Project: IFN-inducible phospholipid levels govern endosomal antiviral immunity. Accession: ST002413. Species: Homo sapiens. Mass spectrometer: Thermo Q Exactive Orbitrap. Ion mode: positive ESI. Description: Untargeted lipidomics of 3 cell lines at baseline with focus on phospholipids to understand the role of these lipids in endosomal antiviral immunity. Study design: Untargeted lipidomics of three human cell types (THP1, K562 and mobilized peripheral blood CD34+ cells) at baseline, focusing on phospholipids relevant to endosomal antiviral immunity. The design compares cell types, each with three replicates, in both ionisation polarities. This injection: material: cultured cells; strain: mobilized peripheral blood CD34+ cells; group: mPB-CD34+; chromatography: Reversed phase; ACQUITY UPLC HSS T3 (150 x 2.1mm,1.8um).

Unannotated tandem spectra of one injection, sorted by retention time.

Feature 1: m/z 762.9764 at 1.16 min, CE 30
62.9827,7.9
89.0601,8.1
104.9926,53.1
128.9538,44.8
144.9275,9.2
186.9952,97.5
202.9690,7.2
226.9882,20.1
268.9142,26.2
268.9981,100.0
284.9724,7.9
292.9605,8.4
350.9179,34.5
390.9932,9.3

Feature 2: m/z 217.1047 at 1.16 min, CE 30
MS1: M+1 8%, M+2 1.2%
78.9563,2.1
98.9757,8.8
100.0762,1.9
104.9928,5.3
116.9722,1.8
116.9861,2.9
135.9564,2.9
136.9400,3.3
153.9672,2.3
157.0265,2.6
158.9725,3.6
176.9831,5.8
194.9931,3.3
217.1046,100.0

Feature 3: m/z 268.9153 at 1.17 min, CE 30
104.9927,100.0
105.9961,2.4
186.9119,7.0
186.9953,6.0

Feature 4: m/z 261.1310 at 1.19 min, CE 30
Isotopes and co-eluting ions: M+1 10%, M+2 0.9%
96.9222,6.2
98.9193,3.6
98.9758,7.8
104.9928,14.3
116.9862,3.2
132.1385,12.5
142.9481,9.8
164.9300,71.4
176.9826,3.5
180.9040,24.6
181.0236,4.3
186.9122,4.0
244.8966,4.5
261.1308,100.0

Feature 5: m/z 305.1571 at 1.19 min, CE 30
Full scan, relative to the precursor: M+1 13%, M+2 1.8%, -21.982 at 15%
62.9825,2.5
101.0141,1.8
101.9417,1.7
104.9926,11.5
120.9806,1.8
140.1045,3.8
164.9299,26.1
186.9118,26.7
204.9225,7.8
215.1276,3.4
244.8708,3.0
288.8602,25.8
305.1570,100.0

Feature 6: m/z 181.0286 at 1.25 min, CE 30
86.0974,6.3
97.0502,7.5
98.0582,15.3
98.9759,82.4
116.9723,9.0
116.9862,46.5
124.9374,15.9
134.9963,11.3
140.1046,100.0
141.1078,6.3
142.0347,6.2
142.9482,44.6
160.0452,6.7
164.9303,7.0

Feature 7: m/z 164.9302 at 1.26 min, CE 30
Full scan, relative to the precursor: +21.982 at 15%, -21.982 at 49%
61.0294,1.5
62.9826,24.8
84.0427,1.5
104.9929,3.4
119.0190,2.6
120.0810,3.6
123.0552,2.6
124.0250,1.4
126.0892,9.7
142.0242,1.3
142.0346,6.1
162.1274,1.7
163.1227,1.4
164.9300,100.0

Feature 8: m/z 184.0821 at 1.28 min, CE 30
62.9825,3.1
86.0971,7.6
98.9758,12.8
98.9849,3.2
104.9927,100.0
116.9862,6.7
119.0192,5.1
124.1123,3.6
124.9374,9.4
134.9963,2.9
140.1047,16.8
142.0354,5.4
142.9481,27.8
160.0455,3.5

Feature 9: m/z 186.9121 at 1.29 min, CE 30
86.0971,4.3
104.9928,100.0
105.9964,4.4
119.0191,4.1
124.9379,3.0
142.0347,2.6
142.9478,9.4
170.1540,16.1
184.0732,6.1
186.9120,14.4

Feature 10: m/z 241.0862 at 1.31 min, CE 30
59.0500,10.3
78.9564,11.7
98.9758,100.0
103.0759,7.1
114.9829,8.9
116.9862,46.5
134.9967,10.0
140.0019,14.1
158.0127,20.7
158.9722,11.3
160.0459,11.0
175.9851,22.8
176.9828,24.8
177.9809,12.2

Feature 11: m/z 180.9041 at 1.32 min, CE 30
98.0581,11.9
98.9758,100.0
116.9722,11.8
116.9862,52.7
134.9962,17.7
138.9927,9.0
139.9883,5.8
140.1045,76.8
141.1079,7.2
142.0346,8.8
142.1227,5.8
142.9480,10.7
160.0458,8.4
178.1227,6.8

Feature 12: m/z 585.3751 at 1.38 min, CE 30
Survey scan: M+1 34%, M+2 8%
83.0101,46.4
87.1147,38.7
94.0269,42.3
102.0918,85.1
105.0009,39.0
202.1076,73.9
265.7880,42.0
462.9077,52.2
585.3766,100.0

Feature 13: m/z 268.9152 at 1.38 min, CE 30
75.9601,3.4
81.0706,4.7
87.0777,3.9
95.0861,6.0
97.1278,4.0
104.9927,100.0
128.9534,9.1
144.9266,4.6
164.9309,5.3
186.9121,43.8
186.9951,5.4
191.9917,4.4
204.9219,11.1
226.9041,10.1

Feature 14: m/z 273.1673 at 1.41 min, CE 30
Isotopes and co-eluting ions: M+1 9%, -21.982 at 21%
58.0660,17.4
69.0712,13.7
84.0924,14.1
92.0756,14.9
128.9538,53.9
147.9639,14.5
168.8890,16.6
178.8741,16.9
273.1660,100.0

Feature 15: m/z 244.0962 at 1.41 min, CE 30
98.9759,87.9
116.9863,39.8
119.0193,25.0
142.0347,26.8
161.0657,23.1
164.9301,48.5
177.9809,20.4
186.9118,100.0
202.8851,18.0
204.9220,20.1
226.1793,18.5
227.0933,59.3
229.0909,22.2
244.0958,24.9

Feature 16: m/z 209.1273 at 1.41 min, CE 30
84.0815,9.7
104.1079,3.0
110.0590,3.9
125.0698,5.7
137.0822,20.1
150.0779,4.4
151.0855,4.4
164.0931,22.1
165.1001,2.6
170.1537,3.6
192.1243,46.6
193.1322,100.0
194.1356,11.1
209.1268,4.7

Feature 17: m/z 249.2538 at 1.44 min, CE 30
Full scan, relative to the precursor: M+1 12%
59.0501,6.6
118.1230,26.8
128.9536,11.9
132.1383,100.0
133.1416,8.8
164.9299,9.8
186.9112,5.0
210.1340,7.3
218.1021,3.1

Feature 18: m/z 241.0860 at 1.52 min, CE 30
98.9758,100.0
103.0758,4.7
114.9830,7.3
116.9862,40.0
134.9965,8.8
140.0017,12.1
157.9743,7.1
158.0123,20.1
158.9728,12.8
160.0456,11.8
175.9850,20.6
176.0229,4.8
176.9830,21.7
177.9813,7.9

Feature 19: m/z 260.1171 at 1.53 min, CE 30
98.9759,49.0
114.9827,5.0
116.9862,25.5
134.9964,6.9
142.9480,22.6
158.0124,12.4
158.9726,9.3
160.0454,4.5
164.9301,100.0
175.9849,4.1
176.0231,7.8
176.9831,18.2
177.0434,5.1
244.8959,6.6

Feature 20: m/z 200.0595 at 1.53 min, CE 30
98.9758,82.0
114.9830,48.1
116.9724,39.0
116.9860,38.4
118.9675,18.6
131.9954,20.3
134.9966,16.2
135.9565,27.2
153.9671,32.7
157.9744,17.7
158.9724,39.0
175.9851,65.1
176.9830,100.0
177.9803,34.1

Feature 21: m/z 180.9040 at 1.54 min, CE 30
98.9758,100.0
99.9790,4.2
100.1126,4.6
116.9733,10.7
116.9862,55.0
118.9673,5.5
134.9966,19.9
139.9877,5.9
140.1044,22.5
142.0349,7.3
142.1225,5.6
142.9482,4.0
160.0457,6.7
180.9037,4.8

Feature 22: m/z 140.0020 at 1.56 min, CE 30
56.0504,17.5
57.0708,8.0
58.0660,100.0
59.0693,3.2
70.0660,9.2
72.0816,38.4
84.0814,27.1
86.0971,3.4
98.9759,3.0
113.0966,3.5
116.9721,4.8
124.1122,3.9
138.0913,3.5
138.1276,5.0

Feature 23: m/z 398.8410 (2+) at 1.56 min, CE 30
81.5133,25.0
85.1021,23.5
100.4721,23.3
129.0546,38.6
158.9217,34.7
180.9043,100.0
272.6516,33.6
346.9174,30.1
358.8170,34.1

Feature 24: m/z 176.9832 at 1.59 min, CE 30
84.1158,26.4
93.0374,30.8
98.9759,83.3
114.9828,59.2
116.9728,49.5
116.9864,55.7
118.0863,100.0
118.1230,31.2
119.0498,47.7
135.9570,37.5
138.9928,94.1
153.9672,39.0
174.1279,31.5
176.9835,43.0

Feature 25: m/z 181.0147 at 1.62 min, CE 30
98.9758,100.0
98.9846,42.5
116.9730,10.1
116.9861,49.0
118.9674,4.6
127.0157,20.8
134.9963,15.3
139.9881,5.9
140.0019,5.0
140.1047,19.7
142.0346,8.6
142.9482,15.5
155.0466,5.6
160.0455,8.5

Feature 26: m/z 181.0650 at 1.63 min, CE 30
98.9758,65.6
98.9846,100.0
116.9727,7.4
116.9862,32.6
118.9675,4.0
127.0156,46.7
134.9964,10.7
140.1047,13.3
142.0352,3.7
142.1224,3.2
142.9480,8.9
155.0467,16.8
158.0126,3.4
160.0457,4.9

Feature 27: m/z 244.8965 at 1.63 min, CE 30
80.9484,22.5
98.9847,27.1
101.0090,28.6
116.9862,24.2
119.0194,63.7
137.0296,31.0
142.0349,52.4
142.9480,26.3
160.0455,66.4
161.0659,86.4
164.9300,44.6
177.9802,29.9
186.9123,100.0
204.9221,32.8

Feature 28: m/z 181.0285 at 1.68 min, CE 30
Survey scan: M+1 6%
98.9759,43.5
98.9846,100.0
116.9731,4.6
116.9862,24.7
118.9676,2.7
127.0156,54.6
134.9965,7.9
139.9882,2.4
140.1044,8.6
142.0349,4.2
142.1228,2.3
142.9479,5.0
155.0467,16.0
160.0452,4.6

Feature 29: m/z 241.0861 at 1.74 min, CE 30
98.9759,100.0
103.0760,5.8
114.9832,6.6
116.9862,50.0
134.9964,12.7
140.0018,13.3
157.9746,9.6
158.0122,24.4
158.9719,12.8
160.0454,14.3
175.9853,18.5
176.0226,8.8
176.9830,23.6
177.9809,9.3

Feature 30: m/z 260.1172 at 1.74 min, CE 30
98.9758,77.3
116.9861,35.6
134.9967,7.5
135.9561,7.7
140.0020,8.4
142.9482,16.6
158.0126,17.0
158.9731,17.4
160.0456,8.5
164.9301,100.0
175.9849,7.3
176.0229,9.0
176.9830,29.8
194.9935,8.9

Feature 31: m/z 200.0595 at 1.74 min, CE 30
98.9759,81.2
114.9830,45.5
116.9723,37.8
116.9861,38.4
118.9677,18.5
131.9956,14.6
134.9967,14.1
135.9565,27.9
153.9670,31.1
157.9748,15.6
158.9725,43.3
175.9852,62.3
176.9830,100.0
177.9803,33.8

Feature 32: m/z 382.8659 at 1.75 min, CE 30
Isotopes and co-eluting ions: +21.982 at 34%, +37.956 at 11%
129.8788,7.4
136.9414,7.7
142.9469,6.5
164.9302,100.0
266.8782,24.8
281.0541,6.4
363.7984,7.8
367.7430,6.9
376.3677,7.0

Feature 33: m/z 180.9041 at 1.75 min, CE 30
98.9758,100.0
98.9846,69.1
116.9732,13.2
116.9862,51.5
127.0155,37.8
134.9964,15.8
138.9926,4.6
139.9879,5.1
140.1044,13.5
142.0351,5.3
142.1226,4.5
155.0472,12.4
160.0456,8.3
178.1228,4.2

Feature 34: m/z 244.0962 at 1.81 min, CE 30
98.9758,100.0
101.0084,16.2
116.9861,43.8
119.0191,37.3
134.9966,20.5
142.0347,23.9
160.0450,39.9
161.0657,20.6
176.9832,15.8
177.9802,18.5
179.0761,16.3
186.9118,15.9
227.0931,29.6
229.0903,14.8

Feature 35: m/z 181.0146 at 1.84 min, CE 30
98.9759,100.0
98.9847,37.2
116.9731,10.7
116.9862,47.9
118.9677,5.4
127.0156,21.4
134.9966,15.1
139.9879,5.3
140.1049,11.1
142.0351,7.9
142.1227,4.7
142.9482,7.1
155.0468,7.0
160.0449,9.9

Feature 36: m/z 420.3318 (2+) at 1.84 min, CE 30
59.0614,14.6
64.5023,13.7
65.6817,15.1
65.9678,13.9
67.5940,14.2
75.3591,15.6
87.2955,15.9
126.1276,16.2
144.3136,16.2
171.1376,100.0
265.4641,18.4
318.8603,17.5
556.6548,18.6
637.9073,21.8

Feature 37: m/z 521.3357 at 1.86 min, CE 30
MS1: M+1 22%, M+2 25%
79.1126,12.9
102.0919,60.9
128.0135,14.5
141.0878,13.8
287.7260,13.3
421.0976,13.9
442.7123,13.7
485.3587,100.0
486.3600,36.9
513.3106,13.6

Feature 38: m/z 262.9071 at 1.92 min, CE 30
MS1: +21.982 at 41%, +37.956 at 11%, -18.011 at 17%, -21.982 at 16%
98.9759,57.7
104.9925,7.4
114.9827,8.3
116.9864,23.6
119.0188,11.2
132.1383,70.1
140.0017,10.1
142.9482,24.7
146.1538,14.1
158.9725,10.4
160.0455,8.8
164.9304,100.0
176.9830,13.2
261.1318,7.8

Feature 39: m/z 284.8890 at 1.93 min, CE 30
57.0806,17.7
59.0613,24.6
89.0608,16.7
164.9303,100.0
184.0752,19.4

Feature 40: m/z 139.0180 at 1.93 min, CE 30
55.0552,2.2
56.0504,17.2
57.0708,6.4
58.0660,100.0
67.0551,2.9
70.0659,9.4
72.0816,39.8
82.0657,2.6
84.0815,20.5
86.0971,3.5
98.9760,3.6
98.9847,2.7
116.9723,5.9
124.1124,3.6

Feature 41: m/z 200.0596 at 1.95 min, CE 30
98.9758,82.9
114.9830,44.4
116.9724,39.2
116.9861,41.7
118.9676,18.5
131.9954,20.7
132.9932,16.7
135.9565,32.5
153.9671,34.7
157.9745,20.7
158.9724,46.8
175.9851,66.4
176.9830,100.0
177.9801,37.5

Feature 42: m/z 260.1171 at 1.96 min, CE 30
98.9759,100.0
114.9828,10.7
116.9862,42.1
134.9966,13.9
142.9477,18.2
158.0126,22.9
158.9722,10.0
160.0449,8.6
164.9301,95.8
176.0225,18.1
176.9830,45.2
177.0435,9.8
189.0543,17.3
194.9937,10.5

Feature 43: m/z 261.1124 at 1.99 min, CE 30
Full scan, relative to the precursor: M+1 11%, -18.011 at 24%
98.9759,100.0
116.9861,43.4
132.1385,54.6
134.9963,16.5
142.9481,13.1
146.1539,11.3
158.0126,24.6
158.9722,18.4
160.0454,11.7
164.9301,93.3
176.0233,15.3
176.9830,27.7
177.0437,12.5
189.0542,31.4

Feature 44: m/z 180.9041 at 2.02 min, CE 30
98.9758,100.0
98.9845,16.9
116.9736,8.0
116.9861,55.2
118.9676,5.0
127.0156,10.0
134.9963,14.6
139.9877,6.1
140.0017,5.0
140.1047,8.4
142.0350,5.1
142.1229,4.2
155.0466,5.4
160.0458,9.2

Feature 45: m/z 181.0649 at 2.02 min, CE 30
98.9758,100.0
98.9846,18.5
116.9731,11.6
116.9861,57.2
119.0195,4.8
127.0155,7.7
134.9964,16.2
138.9924,4.3
139.9877,4.4
140.1049,11.0
142.0350,7.1
142.1227,4.8
142.9479,5.8
160.0455,8.8

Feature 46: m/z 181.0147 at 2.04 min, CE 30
86.0970,4.7
98.9759,100.0
98.9844,14.9
116.9731,10.8
116.9862,49.7
127.0156,9.2
134.9966,16.3
139.9881,6.5
140.0021,5.0
140.1045,8.1
142.0350,8.0
142.1224,4.5
142.9481,7.5
160.0453,11.4

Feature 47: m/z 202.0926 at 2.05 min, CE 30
98.9758,69.2
114.9830,54.1
116.9725,16.0
116.9862,38.5
118.9678,21.0
132.9933,22.4
133.9907,12.6
135.9566,26.1
153.9671,36.2
158.9726,41.2
159.9701,12.5
175.9853,23.7
176.9830,100.0
177.9802,43.6

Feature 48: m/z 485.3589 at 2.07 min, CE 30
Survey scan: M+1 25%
67.9581,44.1
91.9613,45.6
102.0918,100.0
147.8563,43.4
373.3665,52.1
414.9754,59.5
460.7351,59.4
485.3560,55.9

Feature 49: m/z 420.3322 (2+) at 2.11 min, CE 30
70.9902,17.0
74.3412,16.7
83.4355,15.9
83.7980,15.4
122.8672,17.5
154.9860,19.6
171.1378,100.0
257.8991,19.6
373.0065,22.0
417.7978,19.5
532.6295,20.9

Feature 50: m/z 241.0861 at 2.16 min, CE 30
98.9759,100.0
103.0759,5.6
114.9832,5.9
116.9861,48.8
134.9964,14.9
140.0022,13.2
157.9743,7.3
158.0124,16.8
158.9726,16.1
160.0452,12.6
175.9852,22.3
176.0226,5.8
176.9828,22.3
177.9799,9.0

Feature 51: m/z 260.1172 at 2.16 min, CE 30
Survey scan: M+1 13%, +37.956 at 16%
98.9758,100.0
116.9862,40.7
134.9967,13.1
140.0023,9.5
142.9483,13.5
158.0124,22.0
158.9720,17.1
160.0454,10.5
164.9302,66.0
175.9853,8.8
176.0232,14.5
176.9831,27.6
177.0435,8.1
194.9926,8.6

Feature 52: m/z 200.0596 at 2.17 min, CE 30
98.9759,78.1
114.9830,43.5
116.9724,33.4
116.9861,39.8
118.9676,16.0
131.9955,18.6
134.9966,16.4
135.9566,23.9
153.9669,27.8
157.9747,16.7
158.9725,42.0
175.9853,61.2
176.9830,100.0
177.9804,28.7

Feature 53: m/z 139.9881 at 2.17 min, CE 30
55.0552,3.2
56.0504,16.6
57.0708,7.3
58.0660,100.0
59.0695,3.3
70.0659,8.8
72.0816,37.3
84.0815,27.7
86.0972,4.9
98.9757,4.4
113.0966,3.5
116.9722,5.2
124.1119,4.5
138.1277,3.5

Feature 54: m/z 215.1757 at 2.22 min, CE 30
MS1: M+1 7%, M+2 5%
92.0778,19.5
98.9760,86.8
114.0918,29.7
116.9721,21.1
116.9861,42.6
134.9729,24.2
155.1179,21.2
158.0122,19.9
175.9859,53.3
176.0238,26.2
176.9832,70.4
193.9957,21.8
194.9937,100.0
215.1756,45.1

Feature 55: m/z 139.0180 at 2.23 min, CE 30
55.0552,2.5
56.0504,16.3
57.0708,7.5
58.0660,100.0
70.0660,9.5
72.0816,37.5
82.0659,2.4
84.0814,21.8
86.0971,3.7
98.9758,3.8
116.9724,6.4
117.9700,3.1
124.1125,3.5
136.0618,2.4

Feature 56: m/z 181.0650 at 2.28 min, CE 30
98.9758,100.0
116.9729,13.6
116.9861,48.9
119.0191,4.7
127.0154,6.2
134.9966,14.6
138.9925,4.6
139.9879,5.6
140.0020,4.9
140.1048,8.8
142.0351,7.6
142.1220,4.2
142.9480,5.2
160.0456,8.1

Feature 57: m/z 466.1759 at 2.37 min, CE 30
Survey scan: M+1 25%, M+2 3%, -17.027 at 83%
92.0780,6.2
117.0731,4.6
173.1381,4.8
184.0097,4.6
264.2842,5.6
303.6868,4.8
316.2314,4.6
337.0234,43.1
338.0278,7.8
340.2356,5.1
393.0855,100.0
394.0887,18.4
449.1490,11.0
452.2061,5.0

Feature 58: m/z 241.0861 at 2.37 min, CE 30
98.9758,100.0
114.9830,7.1
116.9723,6.7
116.9862,47.1
134.9966,17.1
140.0021,11.3
157.9750,7.6
158.0128,18.7
158.9725,15.4
160.0453,12.4
175.9852,20.4
176.0230,7.3
176.9832,25.4
177.9800,11.5

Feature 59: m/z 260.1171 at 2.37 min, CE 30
98.9758,100.0
114.9832,11.5
116.9861,47.7
134.9964,16.9
142.9479,9.6
158.0123,20.3
158.9731,19.6
160.0456,11.2
164.9300,53.1
175.9851,13.2
176.0229,14.4
176.9833,34.2
177.0432,12.2
194.9931,11.1

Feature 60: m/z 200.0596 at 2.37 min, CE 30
98.9758,81.1
114.9830,49.2
116.9724,34.3
116.9860,43.9
118.9677,17.5
131.9955,17.8
134.9965,15.2
135.9566,26.8
153.9670,30.5
157.9748,17.3
158.9724,46.0
175.9852,65.5
176.9830,100.0
177.9803,33.4

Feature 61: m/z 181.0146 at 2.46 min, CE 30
86.0972,5.4
98.9758,100.0
116.9730,11.4
116.9861,50.0
119.0190,5.5
134.9965,14.1
138.9925,5.4
139.9879,5.9
140.0017,6.2
140.1048,7.3
142.0347,8.0
142.1227,5.7
142.9482,6.1
160.0452,10.1

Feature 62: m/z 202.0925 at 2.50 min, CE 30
98.9759,79.3
114.9831,54.0
116.9726,17.0
116.9862,42.8
118.9678,25.1
132.9930,19.5
133.9910,10.0
134.9969,11.7
135.9565,29.4
153.9669,38.1
158.9725,44.4
175.9849,26.0
176.9830,100.0
177.9803,38.5

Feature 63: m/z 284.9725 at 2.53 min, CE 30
59.0613,29.0
97.1015,29.1
119.0495,39.5
164.9296,100.0
179.8029,30.2
218.2078,31.5

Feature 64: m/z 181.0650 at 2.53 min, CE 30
98.9759,100.0
116.9733,10.6
116.9862,51.2
118.9675,6.2
119.0192,5.3
127.0158,4.2
134.9965,17.6
138.9928,5.9
139.9880,6.2
140.1048,7.6
142.0351,6.8
142.9478,4.5
160.0454,9.5
178.1227,4.3

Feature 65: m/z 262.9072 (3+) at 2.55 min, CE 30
98.9758,69.6
116.9863,28.6
132.1385,100.0
133.1411,11.5
140.0018,13.1
146.1539,20.4
158.0123,17.3
158.9726,22.3
160.0454,19.2
164.9301,63.4
176.9832,35.4
177.0437,22.2
244.8971,14.1
261.1311,13.3

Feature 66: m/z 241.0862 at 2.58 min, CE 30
98.9759,100.0
102.1282,4.6
114.9830,7.7
116.9863,45.8
134.9964,17.0
140.0023,12.1
157.9749,6.6
158.0125,19.8
158.9725,17.9
160.0452,12.1
175.9854,22.4
176.0232,7.9
176.9833,22.5
177.9809,7.7

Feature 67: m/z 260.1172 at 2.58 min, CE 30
98.9758,100.0
116.9861,52.4
134.9965,14.8
140.0022,13.6
142.9486,8.1
158.0126,25.7
158.9723,21.6
160.0457,9.4
164.9304,38.4
175.9853,9.9
176.0233,14.5
176.9830,35.0
177.0432,8.8
194.9930,10.0

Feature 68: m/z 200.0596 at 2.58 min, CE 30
98.9759,82.4
114.9830,43.1
116.9724,36.1
116.9860,38.4
131.9953,17.5
132.9933,15.2
134.9966,15.3
135.9567,26.8
153.9671,32.4
157.9747,17.2
158.9725,47.4
175.9853,70.8
176.9830,100.0
177.9805,33.6

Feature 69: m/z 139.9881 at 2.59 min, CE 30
55.0552,2.8
56.0504,18.4
57.0708,8.2
58.0661,100.0
59.0694,3.3
67.0551,3.2
70.0659,7.8
72.0816,36.7
84.0815,26.9
86.0970,4.7
98.9757,2.5
116.9722,5.3
124.1121,2.8
138.1275,3.2

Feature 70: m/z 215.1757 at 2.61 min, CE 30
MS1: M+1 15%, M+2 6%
98.9758,93.6
114.0913,26.1
116.9723,23.7
116.9861,48.6
155.1177,24.9
155.9954,22.6
157.9745,19.7
158.0123,32.7
175.9853,66.2
176.0228,28.3
176.9832,74.2
193.9960,26.2
194.9931,100.0
215.1756,57.2

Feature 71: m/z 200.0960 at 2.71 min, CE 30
98.9759,78.2
114.9830,45.9
116.9724,33.4
116.9861,35.6
131.9954,20.4
132.9931,17.0
134.9966,17.0
135.9566,25.5
153.9670,29.4
157.9748,18.8
158.9724,42.0
175.9853,54.9
176.9831,100.0
177.9801,31.1

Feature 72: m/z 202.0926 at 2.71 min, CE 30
98.9759,77.5
114.9830,48.1
116.9725,18.6
116.9862,37.3
118.9675,23.0
132.9931,14.7
133.9909,9.9
134.9964,13.8
135.9567,27.9
153.9670,34.8
158.9726,44.5
175.9853,21.0
176.9830,100.0
177.9805,38.0

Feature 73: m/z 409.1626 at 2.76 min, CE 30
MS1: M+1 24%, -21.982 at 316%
68.4607,27.6
72.4721,22.0
80.0037,25.3
90.8368,27.2
152.0413,29.8
409.1602,100.0

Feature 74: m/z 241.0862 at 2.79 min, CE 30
89.0603,5.1
98.9759,100.0
114.9830,7.5
116.9863,48.6
134.9965,14.7
140.0020,15.1
157.9746,6.8
158.0126,19.3
158.9728,15.3
160.0455,12.0
175.9855,20.1
176.0233,5.7
176.9831,25.0
177.9801,9.0

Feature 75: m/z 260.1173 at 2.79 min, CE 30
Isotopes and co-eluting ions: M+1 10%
98.9759,100.0
116.9863,48.9
132.1381,8.4
134.9962,12.5
140.0020,11.0
158.0123,20.7
158.9721,14.8
160.0455,9.8
164.9304,28.8
175.9846,6.8
176.0232,10.3
176.9830,29.8
177.0436,8.1
194.9935,8.9

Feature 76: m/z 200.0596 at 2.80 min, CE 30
98.9759,74.7
114.9829,43.4
116.9725,30.2
116.9861,40.1
118.9676,16.9
131.9953,18.7
132.9931,12.9
135.9565,24.0
153.9672,30.1
157.9748,15.6
158.9726,39.1
175.9852,57.7
176.9830,100.0
177.9804,31.9

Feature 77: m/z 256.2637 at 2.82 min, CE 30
61.0685,17.8
95.0861,23.4
98.9760,100.0
116.9862,40.3
136.9872,24.7
158.0127,78.4
164.1268,23.4
175.9854,92.9
176.0235,83.4
176.9832,26.1
193.9953,49.8
194.9935,60.0
256.2636,40.0

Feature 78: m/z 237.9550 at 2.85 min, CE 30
89.0602,4.5
98.9758,21.9
103.0756,3.4
116.9724,4.6
116.9860,9.8
118.1229,100.0
119.1264,7.5
132.1383,11.8
157.9744,7.2
158.0125,5.9
175.9852,19.1
176.0229,6.7
176.9826,7.8
214.9389,5.9

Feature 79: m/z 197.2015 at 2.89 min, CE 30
98.9759,74.4
114.9830,44.6
116.9724,37.4
116.9861,42.4
131.9955,21.9
132.9930,11.7
134.9965,13.3
135.9566,26.1
153.9670,26.6
157.9747,25.8
158.0119,7.4
158.9726,44.1
175.9853,76.7
176.9830,100.0

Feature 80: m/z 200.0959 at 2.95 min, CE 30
98.9759,91.1
114.9830,48.0
116.9725,36.4
116.9861,46.5
118.9677,18.1
131.9955,21.6
134.9966,17.6
135.9566,30.8
153.9671,29.6
157.9746,21.1
158.9724,51.6
175.9852,64.5
176.9830,100.0
177.9803,32.9

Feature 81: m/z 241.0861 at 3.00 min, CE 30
98.9759,100.0
114.9829,6.0
116.9861,47.4
134.9966,14.0
135.9566,4.7
140.0021,11.1
157.9750,4.6
158.0123,19.4
158.9725,13.1
160.0454,11.4
175.9853,17.5
176.0231,7.0
176.9833,23.4
177.9806,8.2

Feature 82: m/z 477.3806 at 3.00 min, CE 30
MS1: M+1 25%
60.0814,6.7
99.1057,6.0
102.1282,100.0
103.1314,10.2

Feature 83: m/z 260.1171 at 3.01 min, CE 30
98.9759,100.0
114.9830,10.4
116.9863,49.1
134.9968,14.5
140.0019,12.2
158.0124,24.2
158.9726,22.4
160.0452,9.7
164.9303,24.2
175.9854,10.2
176.0227,13.0
176.9831,33.7
177.0434,11.4
194.9933,7.5

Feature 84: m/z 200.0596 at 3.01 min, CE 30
98.9758,83.4
114.9830,53.1
116.9725,37.1
116.9861,43.8
118.9676,18.8
131.9954,18.7
132.9932,18.3
135.9565,33.5
153.9670,34.2
157.9749,17.8
158.9725,50.0
175.9852,70.8
176.9830,100.0
177.9804,34.8

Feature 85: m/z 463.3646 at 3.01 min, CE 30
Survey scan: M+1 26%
88.1126,100.0
105.9779,10.4
132.0730,10.2
369.9198,11.1

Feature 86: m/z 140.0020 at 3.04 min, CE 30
56.0504,19.2
57.0708,8.3
58.0660,100.0
59.0694,3.3
70.0660,8.1
72.0816,38.6
82.0657,2.9
84.0815,27.2
86.0970,4.2
98.9757,3.1
113.0965,3.0
116.9723,6.0
124.1121,3.7
138.1277,4.0

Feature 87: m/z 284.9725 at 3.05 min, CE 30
81.0711,35.1
104.9931,41.7
121.1027,31.0
128.9530,50.7
164.9304,100.0
249.1833,34.4
251.2010,48.2

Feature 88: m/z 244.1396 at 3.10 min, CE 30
98.9759,100.0
101.0089,16.5
116.9863,44.3
119.0193,57.7
134.9966,15.4
140.0020,12.6
142.0350,34.6
158.0123,18.3
158.9730,17.9
160.0460,40.2
161.0665,37.4
176.9834,12.4
177.9805,17.9
179.0755,11.9

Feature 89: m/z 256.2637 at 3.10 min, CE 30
95.0864,18.3
97.1018,20.3
98.9759,100.0
104.9934,17.2
116.9723,17.7
116.9863,29.1
157.9745,21.7
158.0125,69.8
175.9848,88.9
176.0230,79.9
176.9829,26.1
193.9959,20.3
194.9935,59.0
256.2625,42.4

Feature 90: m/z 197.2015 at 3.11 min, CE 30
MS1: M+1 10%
98.9759,77.1
114.9831,46.0
116.9724,36.0
116.9861,32.7
131.9954,21.1
132.9933,12.1
134.9964,11.7
135.9566,21.5
152.9700,7.3
153.9672,24.8
157.9749,22.7
158.9725,47.4
175.9853,84.6
176.9831,100.0

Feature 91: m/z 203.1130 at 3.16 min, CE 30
98.9759,100.0
114.9830,44.8
116.9861,53.3
118.9676,70.8
133.9907,29.4
135.9566,33.1
142.0349,24.5
149.0233,22.7
153.9676,38.6
158.9728,34.9
160.0453,21.8
164.9297,28.7
176.9830,81.7
177.9801,82.8
